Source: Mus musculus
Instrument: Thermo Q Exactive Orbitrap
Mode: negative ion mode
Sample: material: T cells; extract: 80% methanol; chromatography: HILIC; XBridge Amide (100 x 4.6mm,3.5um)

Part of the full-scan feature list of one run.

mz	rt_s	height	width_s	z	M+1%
505.9478	790	8.6e4	27	-	-
608.9289	790	3.6e4	24	-	-
192.0665	790	3.5e4	145	-	-
230.5294	792	3.5e4	20	-	-
516.4551	792	3.1e4	17	-	-
463.9990	792	2.6e4	26	-	-
143.0828	792	2.1e4	14	-	-
89.0438	794	4.1e4	46	-	-
140.8405	796	2.0e5	10	-	-
442.0171	796	1.8e5	24	1	14
546.0740	796	3.5e4	15	-	-
110.0359	796	2.8e4	280	-	-
158.9950	797	3.1e4	140	-	-
260.1613	797	2.4e4	50	-	-
88.9361	799	1.8e5	21	-	-
129.9309	799	1.5e5	15	-	-
89.0150	799	5.5e4	21	-	-
202.0263	799	3.8e4	41	-	-
130.1062	799	3.5e4	9	-	-
92.9280	799	3.0e4	36	-	-
190.1084	799	3.0e4	28	-	-
251.9615	801	3.5e5	21	2	30
130.0511	801	3.0e5	27	-	-
526.9246	801	1.8e5	24	-	-
520.9166	801	1.2e5	27	-	-
542.8983	801	6.0e4	26	-	-
62.0213	801	4.2e4	17	-	-
156.9975	801	3.6e4	15	-	-
128.0405	801	3.2e4	51	-	-
624.9046	801	3.0e4	29	-	-
123.0200	801	2.9e4	142	-	-
506.9475	801	2.6e4	24	-	-
260.1119	801	2.4e4	52	-	-
505.4594	801	2.1e4	21	-	-
475.0479	801	2.1e4	17	-	-
564.9529	802	2.2e5	21	1	26
535.0837	802	1.4e5	14	2	39
116.0669	802	6.0e4	9	-	-
289.9606	802	4.4e4	22	-	-
515.9321	802	3.4e4	14	-	-
